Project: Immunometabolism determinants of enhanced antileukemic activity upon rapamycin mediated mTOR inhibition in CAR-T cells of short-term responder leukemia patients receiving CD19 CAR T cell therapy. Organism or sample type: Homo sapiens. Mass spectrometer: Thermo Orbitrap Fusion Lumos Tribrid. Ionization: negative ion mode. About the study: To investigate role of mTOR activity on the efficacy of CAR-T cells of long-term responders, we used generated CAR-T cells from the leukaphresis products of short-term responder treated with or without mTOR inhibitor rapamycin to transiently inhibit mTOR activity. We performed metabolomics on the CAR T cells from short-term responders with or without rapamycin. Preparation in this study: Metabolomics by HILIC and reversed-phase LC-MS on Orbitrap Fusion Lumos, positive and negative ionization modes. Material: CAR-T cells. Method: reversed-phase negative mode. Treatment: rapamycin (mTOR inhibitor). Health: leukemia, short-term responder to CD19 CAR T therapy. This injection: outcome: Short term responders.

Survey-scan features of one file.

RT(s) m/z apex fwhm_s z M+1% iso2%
66 406.8755 1.2e6 3 - - -
66 300.9322 9.7e5 3 - - -
66 338.8878 9.5e5 3 - - -
66 186.9390 7.9e5 3 - - -
67 306.9192 1.6e7 3 - - -
67 238.9317 1.4e7 3 - - -
67 374.9064 1.2e7 3 - - -
67 305.0790 8.6e6 3 - - -
67 500.8526 5.6e6 3 - - -
67 364.8775 5.5e6 3 - - -
67 568.8398 5.1e6 3 - - -
67 308.9163 5.0e6 3 - - -
67 432.8654 4.5e6 3 - - -
67 312.8852 4.4e6 3 - - -
67 240.9287 4.2e6 3 - - -
67 380.8723 4.1e6 3 - - -
67 448.8601 3.6e6 3 - - -
67 502.8498 3.5e6 3 - - -
67 376.9035 3.5e6 3 - - -
67 434.8625 2.8e6 3 - - -
67 170.9443 2.2e6 3 - - -
67 314.8823 1.5e6 3 - - -
67 382.8695 1.2e6 3 - - -
67 102.9568 1.2e7 3 - - -
67 296.8904 7.8e6 2 - - -
67 104.9539 5.6e6 4 - - -
67 244.8976 4.5e6 3 - - -
67 363.0375 1.3e6 3 - - -
68 278.8294 5.1e6 2 - - -
68 276.8325 4.3e6 2 - - -
68 220.8711 2.8e6 2 - - -
68 218.8740 2.8e6 2 - - -
68 336.7885 1.7e6 2 - - -
68 464.7326 1.1e6 2 - - -
68 394.7472 9.7e5 2 - - -
68 280.8739 7.8e5 2 - - -
68 268.8008 1.5e7 2 - - -
68 266.8038 9.5e6 2 - - -
68 270.7979 9.4e6 2 - - -
68 210.8423 5.1e6 3 - - -
68 326.7597 4.4e6 2 - - -
68 388.7597 4.1e6 3 - - -
68 410.7420 4.1e6 2 - - -
68 208.8452 4.0e6 3 - - -
68 234.8689 3.9e6 4 - - -
68 328.7568 3.8e6 2 - - -
68 352.7831 3.3e6 2 - - -
68 468.7003 3.3e6 2 - - -
68 444.6740 3.3e6 2 - - -
68 272.7949 3.0e6 2 - - -
68 442.6770 2.8e6 2 - - -
68 350.7860 2.8e6 2 - - -
68 384.7180 2.7e6 2 - - -
68 386.7152 2.7e6 2 - - -
68 236.8660 2.6e6 4 - - -
68 212.8394 2.5e6 2 - - -
68 292.8276 2.5e6 3 - - -
68 410.9676 2.5e6 3 - - -
68 470.6974 2.5e6 2 - - -
68 412.9646 2.4e6 3 - - -
68 412.7390 2.3e6 2 - - -
68 408.7449 2.3e6 2 - - -
68 294.8246 2.3e6 3 - - -
68 470.9228 2.3e6 2 - - -
68 324.7627 2.3e6 2 - - -
68 446.6710 1.9e6 2 - - -
68 284.7748 1.7e6 2 - - -
68 468.9258 1.6e6 2 - - -
68 354.7801 1.6e6 2 - - -
68 528.8814 1.6e6 2 - - -
68 330.7538 1.5e6 2 - - -
68 472.7420 1.4e6 2 - - -
68 286.7720 1.2e6 2 - - -
68 530.7004 1.1e6 2 - - -
68 334.7929 1.1e6 2 - - -
68 446.7185 1.0e6 2 - - -
68 472.9200 1.0e6 2 - - -
68 526.8844 1.0e6 2 - - -
68 282.7777 1.0e6 2 - - -
68 530.8783 9.9e5 2 - - -
68 392.7529 9.8e5 2 - - -
68 590.8819 9.7e5 2 - - -
68 472.6943 9.3e5 2 - - -
68 414.9617 8.9e5 2 - - -
68 448.7156 8.6e5 2 - - -
69 295.0501 1.6e7 3 1 8 37
69 212.8869 7.5e6 4 - - -
69 270.8454 6.4e6 2 - - -
69 272.8425 6.3e6 2 - - -
69 330.8013 5.5e6 2 - - -
69 214.8840 5.1e6 4 - - -
69 152.8838 5.0e6 3 - - -
69 150.8867 5.0e6 2 - - -
69 328.8043 4.4e6 2 - - -
69 415.0092 3.8e6 3 - - -
69 332.8460 3.6e6 5 - - -
69 353.0087 3.3e6 3 - - -
69 390.7569 2.8e6 2 - - -
69 386.7627 2.6e6 2 - - -
69 332.7984 2.6e6 2 - - -
69 392.8017 2.5e6 3 - - -
69 355.0057 2.4e6 3 - - -
69 390.8044 2.3e6 3 - - -
69 334.8431 2.3e6 5 - - -
69 472.9675 2.3e6 2 - - -
69 274.8395 2.0e6 2 - - -
69 474.9645 1.6e6 2 - - -
69 450.7604 1.5e6 2 - - -
69 532.9232 1.4e6 2 - - -
69 530.9261 1.4e6 2 - - -
69 417.0063 1.3e6 3 - - -
69 448.7633 1.2e6 2 - - -
69 414.7837 1.2e6 3 - - -
69 412.7866 1.1e6 3 - - -
69 181.9661 1.1e6 3 - - -
69 346.7752 1.1e6 2 - - -
69 404.7340 9.8e5 2 - - -
69 470.7449 9.8e5 2 - - -
69 108.9020 9.0e5 4 - - -
69 216.8810 9.0e5 4 - - -
69 497.1723 8.9e5 4 - - -
69 452.7574 7.9e5 2 - - -
69 354.8278 7.7e5 4 - - -
70 237.0915 2.6e7 6 1 8 4
70 154.9284 2.3e7 8 - - -
70 156.9254 7.8e6 8 - - -
70 160.8422 6.7e6 4 - - -
70 357.0505 4.6e6 4 1 9 4
70 274.8873 4.4e6 9 - - -
70 124.0074 2.5e6 4 - - -
70 145.0620 2.0e6 4 - - -
70 164.8362 1.9e6 3 - - -
70 136.9176 1.9e6 8 - - -
70 276.8842 1.5e6 8 - - -
70 477.0093 1.2e6 3 - - -
70 225.9866 1.1e6 4 - - -
70 534.9678 9.4e5 3 - - -
70 256.8768 9.4e5 8 - - -
70 132.0304 8.6e5 4 - - -
70 452.8053 7.8e5 8 - - -
70 250.8607 7.7e5 3 - - -
70 215.0328 1.8e7 4 1 7 34
70 204.0045 1.9e6 4 1 5 32
70 335.0687 1.6e6 4 - - -
71 132.9465 1.1e7 8 - - -
71 146.0460 1.1e7 4 1 6 -
71 259.8084 3.9e6 6 - - -
71 257.8115 3.8e6 6 - - -
71 394.8463 2.1e6 8 - - -
71 217.0483 1.7e6 4 1 6 32
71 221.8348 1.7e6 11 - - -
71 266.0049 1.7e6 4 1 6 -
71 261.8054 1.3e6 6 - - -
71 128.0354 1.0e6 4 - - -
71 286.0604 9.2e5 4 - - -
72 216.9286 8.9e6 8 - - -
72 176.9362 6.3e6 7 - - -
72 336.8878 4.2e6 8 - - -
72 198.9179 3.6e6 8 - - -
72 242.0802 1.1e6 5 1 9 -
72 223.8318 1.1e6 9 - - -
72 319.8119 7.8e5 7 - - -
72 134.8949 3.3e7 10 - - -
72 136.8919 1.2e7 9 - - -
72 194.9470 9.9e6 7 - - -
72 135.8949 3.7e6 9 1 8 33
72 314.9059 3.2e6 7 - - -
72 132.9005 1.7e6 9 - - -
72 456.8470 1.6e6 7 - - -
72 412.8830 7.9e5 6 - - -
74 153.8689 4.6e6 7 - - -
75 155.8659 3.3e6 7 - - -
76 207.8118 1.3e6 8 - - -
76 211.8059 8.7e5 8 - - -
77 155.8662 3.1e6 6 - - -
77 174.8400 2.7e6 12 - - -
77 209.8088 1.7e6 8 - - -
77 425.0820 1.2e6 5 1 16 7
77 176.8371 9.4e5 12 - - -
77 172.8429 2.7e6 12 - - -
78 197.8083 6.5e7 13 - - -
78 179.8423 1.3e6 12 - - -
78 177.8453 1.2e6 13 - - -
79 195.8119 5.2e7 13 - - -
79 199.8049 3.2e7 13 1 2 22
79 193.8167 3.1e6 13 - - -
79 198.8085 1.5e6 12 1 12 47
79 196.8120 1.1e6 13 - - -
80 322.0457 8.7e5 6 1 10 -
84 196.8953 1.0e6 18 - - -
90 133.0144 2.3e6 5 1 5 -
90 565.0479 1.2e6 23 1 18 6
91 205.8400 4.2e6 20 - - -
91 207.8370 3.9e6 21 1 2 33
92 215.8686 1.6e6 17 - - -
92 217.8657 9.9e5 17 - - -
92 558.0646 9.8e5 9 1 18 -
92 125.8733 7.7e5 29 - - -
94 134.8947 2.3e6 5 - - -
94 162.8392 1.5e6 12 - - -
